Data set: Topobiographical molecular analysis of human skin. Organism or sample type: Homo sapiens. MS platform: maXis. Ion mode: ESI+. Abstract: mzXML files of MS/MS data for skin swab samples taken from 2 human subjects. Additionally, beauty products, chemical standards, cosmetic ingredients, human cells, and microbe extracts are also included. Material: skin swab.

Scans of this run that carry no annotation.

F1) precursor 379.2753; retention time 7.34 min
ProductMz;relative abundance
379.2751;5
251.0903;25
250.0859;100
232.0776;27
206.0900;5
204.0795;21
203.0729;11
178.0744;6
177.0681;9

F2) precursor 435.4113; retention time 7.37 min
ProductMz;relative abundance
415.3627;11
397.2245;10
393.2834;9
339.2693;8
329.3087;12
317.2118;9
285.2799;18
266.1799;9
241.1519;9
240.1521;18
239.1485;76
237.1353;8
221.1327;14
197.2276;8
195.1171;11
187.1504;13
183.1194;10
177.1111;29
153.1322;10
153.1125;10
147.1175;9
141.1618;11
139.1470;11
139.0719;9
133.0859;100
111.1238;8
111.0798;9
97.0999;8

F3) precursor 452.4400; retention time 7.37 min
ProductMz;relative abundance
437.3736;6
436.3708;25
435.3681;100
285.2774;6
239.1499;24
177.1123;12
133.0860;16

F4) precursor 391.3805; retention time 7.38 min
ProductMz;relative abundance
329.3089;7
296.2649;8
295.2569;25
285.2785;9
245.2251;8
241.2533;8
237.1658;8
197.2186;12
196.1325;15
195.1661;8
195.1235;100
181.1230;8
177.1137;23
174.8129;8
167.0364;7
165.0910;8
158.9964;7
156.1859;7
155.0994;7
153.1617;8
151.0988;10
139.1469;8
135.0981;8
134.0902;8
133.0865;65
111.1146;9
107.0702;15
89.0628;8

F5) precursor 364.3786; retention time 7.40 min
ProductMz;relative abundance
349.3209;4
348.3186;17
347.3150;57
285.2801;7
241.2539;4
197.2320;4
152.1005;7
151.0963;100
133.0851;42
127.1483;6

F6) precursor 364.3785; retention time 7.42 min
ProductMz;relative abundance
362.2498;10
361.3475;9
348.3186;26
347.3161;94
339.2802;11
333.0247;10
325.2721;15
319.1979;9
289.9403;12
286.2841;20
285.2752;12
260.2632;9
260.0232;12
244.1087;11
243.0977;18
223.0965;9
197.2250;20
193.1962;15
175.1549;12
165.1217;11
153.0166;10
152.0967;19
151.0966;100
134.0855;9
133.0861;38
114.1391;9
111.1154;11
105.0277;11

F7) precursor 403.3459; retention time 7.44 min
ProductMz;relative abundance
401.4155;6
400.4124;11
383.4057;4
365.1404;6
172.1412;20
171.1380;100
171.0713;6

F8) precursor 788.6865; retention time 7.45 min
ProductMz;relative abundance
785.5549;28
772.5955;32
771.5826;33
743.4686;27
646.3058;27
484.3562;28
468.2403;30
435.1991;29
406.2150;32
337.3165;27
337.1110;74
301.2069;29
289.2340;66
283.2589;26
275.2053;29
263.1361;26
231.1998;100
215.1320;27
191.1786;26
175.1313;26
173.1539;41
159.1144;26
155.0797;28
151.0749;26
141.1147;32
130.0753;29
117.0924;26
115.1098;40

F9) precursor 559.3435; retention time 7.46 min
ProductMz;relative abundance
556.4299;73
556.3666;70
541.3719;100
493.3683;67
479.3239;100
456.3236;67
435.3069;87
403.1471;67
383.0592;73
367.3127;67
342.3269;80
320.9197;70
304.2825;67
302.1808;80
295.1265;80
291.1198;67
283.2689;70
283.1752;67
243.1467;90
239.1697;70
221.0728;70
220.1219;70
217.1642;67
211.1326;80
185.0997;70
175.1049;67
146.1184;73
91.0592;73

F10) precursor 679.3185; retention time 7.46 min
ProductMz;relative abundance
677.4872;4
677.4464;7
537.2918;5
499.3885;5
458.3604;4
457.3532;10
367.1360;4
366.1413;18
365.2027;5
365.1353;100
355.1964;4
338.1057;8
337.1051;38
241.2251;4
225.9627;4
225.1713;4
173.1529;5
109.0709;4

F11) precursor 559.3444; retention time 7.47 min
ProductMz;relative abundance
557.3939;64
523.4022;50
523.3461;46
480.4274;68
455.3382;79
440.3401;43
429.2589;45
411.6712;46
411.3145;75
327.1330;41
309.2735;96
303.2325;41
281.2396;71
280.2318;41
263.2314;62
227.0549;45
207.1644;46
195.0533;43
178.1278;41
177.0580;41
165.1294;61
150.0502;41
149.0265;41
142.9384;100
123.1158;61
118.0618;48
111.0882;45
97.1004;68

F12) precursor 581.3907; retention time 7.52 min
ProductMz;relative abundance
581.3857;6
579.3867;10
567.4282;4
503.3811;18
502.3798;23
501.3750;100
496.4213;4
482.4371;4
447.2903;5
443.3084;5
338.1021;4
311.2132;4
292.1623;4
291.1538;4
277.2508;4
267.1536;7
245.2346;5
211.1384;4
149.0945;4

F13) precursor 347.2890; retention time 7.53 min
ProductMz;relative abundance
345.2726;53
345.2349;93
345.1766;44
343.2150;47
325.2075;42
311.2272;42
311.1781;44
306.2696;44
282.2358;47
265.1623;64
251.2399;49
251.1139;42
214.1188;58
183.0952;60
165.0795;42
164.0797;100
109.0937;49
97.1006;53

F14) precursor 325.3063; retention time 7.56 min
ProductMz;relative abundance
303.2914;7
280.2333;26
279.2318;100
263.2363;16
262.2280;7
261.2202;15
252.2403;18
251.2358;53
245.2249;11
243.2115;9
233.2220;17
219.2113;9
205.1546;7
195.1733;7
184.1410;12
183.1379;84
169.1573;36
167.1052;12
153.1294;28
142.1333;9
141.1278;94
139.1135;17
135.1160;14
123.0610;7
121.1003;19
109.1014;9
93.0719;7
88.1028;7

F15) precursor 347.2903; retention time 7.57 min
ProductMz;relative abundance
345.2363;49
345.2098;100
333.2098;54
331.2021;62
330.2945;49
313.6910;59
312.2277;49
307.2029;62
293.1998;51
282.2492;59
279.1877;69
269.2445;62
261.1917;54
193.0195;51
163.0763;49
142.1298;62
140.9848;67
116.0568;54

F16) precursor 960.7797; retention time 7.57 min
ProductMz;relative abundance
944.6594;17
943.6456;9
756.9966;9
684.3829;9
597.4185;10
561.3112;9
485.3676;12
485.2975;10
438.3115;9
430.3183;9
428.1021;9
339.2401;10
312.2839;9
310.2830;42
309.6787;9
309.2771;100
309.1843;9
269.2641;10
227.1598;9
217.0470;10
197.0067;10
180.0890;10
147.1224;9
136.1216;10
121.0664;10
117.0916;11
117.0679;8
109.0667;19

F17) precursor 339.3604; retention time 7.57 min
ProductMz;relative abundance
337.2020;5
337.1050;100
325.2732;6
303.3018;5
279.2290;13
251.2379;4
181.1606;5
163.0762;5

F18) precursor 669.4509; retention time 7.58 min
ProductMz;relative abundance
665.9237;7
654.4755;9
653.4807;17
608.3227;9
591.4411;19
590.4338;25
589.4912;8
589.4271;100
589.0057;7
586.4804;8
536.2581;8
415.3384;10
366.2762;7
365.1241;8
349.2483;7
347.2614;9
301.0999;6
284.2639;10
283.2632;29
265.1720;9
244.9140;7
223.2124;7
187.1096;7
177.1092;8
176.1458;7
151.0797;7
139.1189;7
103.9048;7

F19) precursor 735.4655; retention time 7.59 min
ProductMz;relative abundance
733.3582;18
732.5711;17
635.4528;33
634.4521;19
617.4464;17
616.4476;37
615.4449;100
537.7555;17
509.8131;13
508.3730;20
455.2308;17
353.1705;17
337.1011;19
283.1131;17
261.2527;14
245.0540;13
243.1497;17
237.1507;13
235.2120;13
223.7831;13
212.1160;13
199.0969;14
195.0690;14
185.1159;14
155.0748;16
138.0655;14
135.0820;16
97.0967;14

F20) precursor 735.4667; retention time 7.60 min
ProductMz;relative abundance
733.4648;21
732.6141;24
732.4688;19
636.4481;14
635.4580;40
616.4467;26
615.5182;12
615.4428;100
575.4653;12
539.2825;12
524.8541;13
516.3253;13
394.2854;17
379.3077;24
376.2097;13
365.1605;13
323.2533;13
308.1967;15
283.1082;13
282.1388;13
275.2447;12
267.1214;12
242.2575;13
235.2041;12
217.1846;15
195.0534;14
151.1163;13
117.0722;12

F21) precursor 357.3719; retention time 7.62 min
ProductMz;relative abundance
322.3189;16
321.3127;40
303.3037;35
265.2543;7
255.2322;10
251.2379;8
247.2430;8
237.2191;8
233.2223;9
223.2079;12
219.2123;11
209.1895;11
195.1742;9
191.1801;9
181.1590;14
177.1640;9
167.1425;16
163.0753;100
157.1211;7
153.1266;10
149.1329;12
139.1129;14
135.1183;9
125.0961;10
123.1152;8
121.1008;7
105.0338;21
97.1017;7

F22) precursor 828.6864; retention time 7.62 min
ProductMz;relative abundance
825.6616;5
816.4354;4
812.5784;6
811.5825;7
794.6191;4
793.5322;4
600.2767;5
573.3373;6
551.3061;4
489.1679;4
487.3797;4
438.7148;4
425.3415;5
396.3369;4
390.3430;4
353.3080;4
311.2960;9
310.2811;22
309.2782;100
305.6919;4
281.0709;5
272.1525;4
247.2343;4
210.9504;4
177.1118;4
173.1526;7
131.0885;4
95.0871;5

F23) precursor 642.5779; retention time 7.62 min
ProductMz;relative abundance
640.4534;26
640.4196;28
636.9575;27
627.5088;22
626.4862;48
625.4879;100
575.4602;30
458.3069;20
453.3427;20
409.7567;22
397.2439;22
395.2412;23
255.2749;21
243.2115;22
235.2039;21
229.0605;22
221.1185;20
209.1148;29
207.1470;25
160.1216;20
149.0579;19
143.1056;24
141.0555;19
125.1274;19
119.0892;21
113.0942;21
107.0864;23
97.0672;19

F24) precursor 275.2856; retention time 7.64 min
ProductMz;relative abundance
273.2195;6
259.2501;5
258.2519;38
257.9143;6
257.2469;100
239.1633;5
237.2147;5
222.0433;5
189.1220;6
187.1680;5
179.1827;5
163.1460;5
161.1346;5
159.1318;5
152.0612;5
151.1480;5
143.1056;5
140.1196;6
134.9571;5
131.1044;5
125.0918;5
121.1012;5
111.0775;5
107.0679;5
103.0754;11
102.0625;6
97.0672;5
89.0646;5

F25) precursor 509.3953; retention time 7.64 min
ProductMz;relative abundance
507.3634;11
506.3570;18
493.4062;14
492.4099;11
488.5041;9
485.8226;9
471.3451;15
453.3296;15
383.7128;10
295.8063;9
283.1730;13
275.2567;11
257.2494;72
251.2018;11
239.2374;100
221.2272;15
217.1932;13
205.1059;9
197.0782;10
192.1804;9
187.1067;9
181.0836;9
181.0212;11
177.1312;9
163.1220;11
147.1198;9
109.1011;11
95.0503;9

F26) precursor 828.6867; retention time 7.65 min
ProductMz;relative abundance
826.5536;11
825.9805;17
825.5742;17
573.4133;13
568.3088;12
539.4280;11
523.3942;13
425.3128;10
367.2849;11
365.2794;10
353.1978;11
347.2738;19
333.2022;13
319.2261;11
310.2834;31
309.2768;100
309.1846;10
289.2331;31
253.1848;11
249.2110;24
232.9862;11
231.1938;71
175.1292;18
174.1580;29
173.1538;92
167.1307;11
138.0116;10
115.1147;17

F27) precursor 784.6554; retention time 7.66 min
ProductMz;relative abundance
782.4936;9
768.5578;13
767.5504;22
624.5042;9
539.2687;8
526.3083;11
525.3070;8
469.3351;10
442.1912;8
441.3469;13
438.3571;9
427.2796;8
407.3417;8
397.3354;8
366.1048;8
311.2843;9
310.2835;40
309.2786;100
275.1985;9
251.1547;8
233.1716;8
227.1298;8
162.9926;8
157.1067;8
117.0722;9
109.1062;8
95.0872;8
92.1305;8

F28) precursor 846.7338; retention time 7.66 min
ProductMz;relative abundance
844.6772;22
844.6064;17
843.5477;19
830.6246;18
829.6273;51
691.2712;18
589.4870;17
552.4362;24
551.4365;40
503.3441;22
492.3661;18
463.3653;19
435.1492;18
421.2633;19
373.2614;17
337.1959;16
313.1982;39
295.1964;50
294.6894;18
289.2375;26
249.2017;27
243.1435;20
232.1980;20
231.1960;89
202.1666;17
175.1356;22
173.1531;100
115.1146;31

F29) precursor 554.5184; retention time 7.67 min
ProductMz;relative abundance
551.4947;5
540.4398;5
539.4444;8
538.4408;26
537.4363;100
450.3904;5
343.3189;10
332.2232;5
327.2032;21
299.2917;14
265.1728;9
178.1124;5
177.1101;15
133.0862;10
106.0868;4

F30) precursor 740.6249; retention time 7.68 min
ProductMz;relative abundance
738.6122;9
724.5320;16
723.5287;20
559.2309;7
547.4260;6
441.3680;8
441.3387;6
411.3647;7
397.2134;8
379.1736;7
365.1318;12
329.2149;7
310.2854;35
309.2771;100
301.1620;6
292.2710;6
283.2622;7
273.8446;9
265.1589;6
233.1655;7
231.1947;6
223.0965;6
149.0581;7
143.0724;7
135.1167;6
117.0894;8
115.0757;6
109.1013;6
